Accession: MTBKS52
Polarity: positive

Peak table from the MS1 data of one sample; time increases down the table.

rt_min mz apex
0.40 221.082 5.7e0
0.40 138.973 3.0e0
0.41 113.981 1.9e1
0.41 186.957 1.9e1
0.41 130.975 3.8e1
0.41 118.945 1.4e1
0.42 128.959 4.4e1
0.43 115.955 3.0e0
0.45 149.013 4.1e0
0.45 147.929 3.0e0
0.46 111.984 5.1e0
0.46 131.982 3.0e0
0.47 102.090 6.1e0
0.47 111.969 5.5e0
0.47 117.939 2.8e1
0.49 147.929 3.0e0
0.50 101.055 3.0e0
0.51 107.955 1.3e1
0.51 142.979 9.0e0
0.51 139.956 6.3e0
0.52 115.966 8.1e0
0.52 119.058 4.1e0
0.52 186.961 2.3e1
0.55 281.066 8.2e0
0.56 126.954 4.1e0
0.59 158.968 7.6e1
0.60 151.948 4.1e0
0.61 105.960 5.1e0
0.62 241.900 1.0e1
0.63 113.967 4.8e1
0.64 130.971 3.5e1
0.67 129.146 1.0e1
0.68 146.167 5.2e1
0.68 101.970 4.1e0
0.69 105.006 6.0e1
0.70 481.863 6.5e1
0.70 675.805 5.1e1
0.70 524.899 3.4e1
0.70 101.035 1.6e1
0.71 703.782 9.5e1
0.71 100.027 6.6e1
0.71 556.860 6.4e1
0.71 410.931 5.6e1
0.71 130.026 4.2e1
0.71 116.989 3.4e1
0.71 758.827 2.9e1
0.71 328.898 2.6e1
0.71 450.893 2.6e1
0.72 256.946 8.7e1
0.72 475.790 8.3e1
0.72 446.833 6.1e1
0.72 232.932 4.7e1
0.72 447.808 3.4e1
0.72 454.892 1.8e1
0.73 117.950 8.8e1
0.73 152.039 2.7e1
0.78 1046.549 9.1e1
0.78 1081.507 5.6e1
0.84 472.866 4.1e1
0.85 149.067 6.7e1
0.85 120.071 4.1e1
0.86 285.030 2.0e1
0.90 159.064 2.7e1
0.92 111.047 3.4e1
0.93 506.193 7.2e1
0.94 261.040 7.5e1
0.94 337.090 5.4e1
0.94 112.052 5.4e1
0.94 102.055 1.8e1
0.95 396.041 9.7e1
0.95 837.123 4.9e1
0.95 133.062 4.4e1
0.96 161.095 1.0e2
0.96 174.078 7.1e1
0.96 414.050 3.7e1
0.96 775.126 3.9e1
0.97 859.145 9.6e1
0.97 1201.229 4.8e1
1.01 487.058 1.6e1
1.01 261.061 2.8e1
1.01 143.038 1.0e1
1.01 314.070 6.3e0
1.02 324.004 1.7e1
1.07 231.968 1.3e1
1.07 171.034 8.1e0
1.07 348.074 2.6e1
1.09 141.978 1.2e1
1.10 265.021 3.1e1
1.10 115.044 2.1e1
1.10 116.044 1.0e1
1.10 558.050 8.1e0
1.11 129.024 2.0e1
1.11 114.078 7.1e0
1.12 322.973 3.5e1
1.12 157.019 4.7e1
1.12 130.050 4.2e1
1.12 348.064 1.5e1
1.12 435.031 5.1e0
1.13 177.962 1.4e1
1.14 261.053 1.8e1
1.16 130.054 4.2e1
1.16 139.038 1.7e1
1.16 369.026 5.1e0
1.17 169.024 4.5e1
1.18 143.039 2.1e1
1.18 113.024 1.9e1
1.18 128.052 7.1e0
1.19 307.096 1.1e1
1.20 269.971 4.1e0
1.21 147.078 2.5e1
1.21 158.966 2.2e1
1.21 141.019 1.4e1
1.21 133.061 9.7e0
1.23 514.137 2.2e1
1.23 189.044 1.7e1
1.25 130.972 1.4e1
1.25 245.009 1.2e1
1.25 349.966 1.1e1
1.26 136.076 9.4e0
1.27 143.035 2.5e1
1.27 128.068 1.3e1
1.28 152.060 3.1e1
1.28 128.959 2.3e1
1.28 111.036 9.1e0
1.28 149.058 6.8e0
1.29 383.090 2.4e1
1.29 145.977 1.5e1
1.30 127.033 1.1e1
1.31 484.109 9.2e1
1.31 136.067 5.5e1
1.31 308.104 4.4e1
1.31 147.084 2.0e1
1.31 114.077 1.0e1
1.31 109.028 5.2e0
1.32 161.100 6.5e1
1.32 115.036 2.6e1
1.32 175.120 8.1e0
1.32 438.033 7.2e0
1.33 124.042 3.1e1
1.34 263.021 5.9e1
1.34 130.967 2.4e1
1.35 128.956 1.8e1
1.35 158.981 1.6e1
1.35 152.067 1.2e1
1.35 116.042 5.4e0
1.36 185.014 6.9e1
1.36 127.045 1.5e1
1.36 158.957 1.4e1
1.38 148.066 2.7e1
1.38 127.040 1.1e1
1.38 110.006 6.1e0
1.40 104.054 3.9e1
1.40 135.949 4.1e0
1.40 133.037 9.0e1
1.40 135.032 7.6e0
1.40 101.016 5.9e0
1.41 290.128 6.1e0
1.41 118.953 3.0e0
1.42 113.968 2.3e1
1.42 201.966 1.5e1
1.43 141.961 3.8e1
1.43 151.074 1.3e1
1.44 149.065 8.0e0
1.45 123.056 8.3e0
1.46 187.021 1.8e1
1.46 112.959 4.7e0
1.47 104.107 2.3e1
1.47 171.145 6.1e0
1.49 113.027 7.8e1
1.49 449.990 7.5e1
1.49 405.993 6.7e1
1.49 244.988 1.5e1
1.49 171.018 7.7e0
1.50 227.021 9.3e1
1.50 449.976 8.6e1
1.50 141.020 6.2e1
1.50 125.024 6.1e1
1.51 222.070 1.0e2
1.51 175.026 3.0e1
1.51 150.069 1.4e1
1.51 381.087 2.7e1
1.51 128.030 7.5e0
1.52 111.011 8.9e1
1.52 409.031 2.6e1
1.52 210.074 1.6e1
1.52 436.991 9.1e0
1.53 229.162 3.8e1
1.54 119.050 4.1e0
1.56 143.040 1.6e1
1.57 148.067 1.3e1
1.57 114.071 9.1e0
1.58 102.098 6.4e0
1.59 145.948 2.1e1
1.59 117.936 7.5e0
1.59 118.943 7.1e0
1.59 155.017 6.1e0
1.60 130.053 3.7e1
1.61 104.107 1.7e1
1.61 365.108 1.1e1
1.62 158.962 3.5e1
1.62 157.023 2.0e1
1.62 113.966 2.8e1
1.62 117.020 5.1e0
1.62 183.972 3.0e0
1.63 256.981 1.4e1
1.63 438.978 4.1e0
1.63 126.951 3.0e0
1.64 130.011 6.1e0
1.64 102.050 4.1e0
1.65 130.964 2.1e1
1.66 307.087 2.2e1
1.68 119.046 5.1e0
1.68 102.112 4.1e0
1.68 446.890 4.1e0
1.69 115.973 5.1e0
1.70 499.071 4.1e0
1.71 121.067 1.2e1
1.71 101.019 3.0e0
1.72 128.956 3.1e1
1.72 163.096 1.0e1
1.72 115.054 6.2e0
1.72 131.951 3.0e0
1.74 142.967 5.1e0
1.75 189.066 6.3e0
1.75 146.930 4.1e0
1.76 613.155 6.1e0
1.76 250.067 3.0e0
1.78 116.071 8.1e0
1.78 236.939 5.1e0
1.79 111.023 1.5e1
1.79 516.120 1.3e1
1.80 130.055 1.0e2
1.81 330.069 7.9e1
1.83 334.158 4.0e0
1.83 203.043 7.1e0
1.84 316.130 5.1e0
1.85 229.166 4.7e1
1.86 145.961 9.8e0
1.86 129.027 7.1e0
1.87 147.046 9.9e1
1.87 183.091 7.8e1
1.87 119.052 5.7e1
1.89 102.096 8.2e0
1.89 189.969 4.6e1
1.89 163.098 7.9e0
1.91 171.994 6.1e0
1.93 114.974 9.7e0
1.94 544.196 1.0e1
1.95 142.969 5.1e0
1.97 272.156 5.1e0
1.97 129.034 4.1e0
1.98 186.963 1.4e1
2.00 159.972 7.1e0
2.00 111.024 1.5e1
2.00 165.057 9.1e0
2.01 102.087 8.8e0
2.01 112.015 4.1e0
2.02 116.067 2.1e1
2.03 130.057 1.3e1
2.04 284.109 7.1e1
2.04 115.972 8.1e0
2.05 285.085 6.1e0
2.05 171.146 5.1e0
2.06 186.079 2.2e1
2.07 241.159 3.1e1
2.07 179.083 3.0e0
2.09 111.032 1.1e1
2.09 184.984 6.1e0
2.09 105.966 2.0e0
2.10 145.925 8.1e0
2.11 155.005 1.0e1
2.11 113.966 5.1e1
2.11 149.050 4.1e0
2.12 100.508 8.1e0
2.13 257.124 5.1e0
2.13 147.049 3.0e0
2.14 267.091 4.1e0
2.15 114.074 1.3e1
2.15 129.043 1.2e1
2.16 360.157 4.1e0
2.16 464.148 3.0e0
2.16 149.075 3.0e0
2.16 333.168 6.3e0
2.16 145.050 4.1e0
2.16 202.110 2.0e0
2.17 169.982 6.1e0
2.18 221.093 1.6e1
2.18 135.938 4.5e0
2.19 114.971 1.4e1
2.19 112.964 9.6e0
2.19 171.154 9.4e0
2.19 112.014 5.1e0
2.21 128.958 4.3e1
2.21 111.021 1.7e1
2.21 130.046 9.4e0
2.21 116.070 2.0e0
2.21 125.984 2.0e0
2.23 101.047 7.1e0
2.23 454.125 3.0e0
2.24 158.967 7.2e1
2.24 100.501 4.4e0
2.25 132.103 1.0e1
2.25 171.999 5.1e0
2.25 389.220 5.1e0
2.26 203.149 3.8e1
2.30 139.028 1.6e1
2.30 109.033 1.2e1
2.32 110.026 5.1e0
2.33 283.128 3.0e1
2.33 432.231 4.1e0
2.34 112.023 8.1e0
2.35 275.116 6.7e0
2.36 111.020 2.0e1
2.36 139.987 5.1e0
2.36 317.201 2.0e0
2.37 158.969 8.6e1
2.37 271.079 2.6e1
2.37 152.062 3.0e0
2.38 193.913 4.1e0
2.38 101.014 3.0e0
2.38 143.038 6.1e0
2.38 304.142 4.1e0
2.39 180.100 3.0e0
2.40 143.967 8.1e0
2.40 127.971 3.0e0
2.40 303.104 3.0e0
2.41 110.015 5.1e0
2.41 149.967 4.1e0
2.41 132.113 2.0e0
2.43 157.998 5.2e0
2.44 139.970 6.1e0
2.44 171.028 5.7e0
2.44 479.190 2.0e0
2.46 145.933 1.7e1
2.46 114.972 1.7e1
2.46 111.978 1.0e1
2.46 267.096 4.1e0
2.46 133.090 3.0e0
2.46 131.057 2.0e0
2.47 112.959 9.4e0
2.47 100.514 5.1e0
2.48 158.966 8.3e1
2.49 112.015 6.3e0
2.50 113.967 5.6e1
2.50 116.066 8.1e0
2.51 127.975 4.1e0
2.51 206.097 2.0e0
2.52 390.164 2.6e0
2.55 107.045 9.1e0
2.55 163.109 4.1e0
2.56 745.384 1.4e1
2.56 142.967 6.1e0
2.57 128.958 5.6e1
2.57 114.074 1.5e1
2.57 115.968 1.4e1
2.58 137.078 1.6e1
2.58 130.001 6.1e0
2.59 602.268 2.0e0
2.60 102.093 7.1e0
2.60 130.061 6.1e0
2.61 614.915 3.0e0
2.62 111.994 1.1e1
2.63 157.044 6.3e0
2.63 171.173 2.2e0
2.63 394.156 2.2e0
2.64 112.958 1.6e1
2.65 100.510 8.1e0
2.65 116.072 6.1e0
2.66 158.969 8.5e1
2.66 130.972 4.5e1
2.66 194.121 5.1e0
2.66 339.062 4.1e0
2.68 111.027 2.3e1
2.70 171.994 5.1e0
2.70 174.144 4.1e0
2.71 128.957 5.1e1
2.71 141.963 4.5e1
2.71 159.970 1.1e1
2.71 132.099 7.1e0
2.71 169.980 7.1e0
2.72 100.513 8.8e0
2.74 201.124 6.1e0
2.75 114.073 1.4e1
2.76 112.077 7.1e0
2.76 115.970 1.2e1
2.76 175.049 7.1e0
2.77 141.969 4.4e1
2.77 404.160 3.9e1
2.77 139.017 8.1e0
2.77 165.084 7.6e0
2.78 111.022 2.2e1
2.78 120.080 9.1e0
2.78 145.048 4.1e0
2.80 171.165 4.1e0
2.80 394.206 3.0e0
2.80 126.954 3.0e0
2.80 171.014 3.0e0
2.81 112.971 1.1e1
2.82 130.970 5.4e1
2.82 142.972 4.1e0
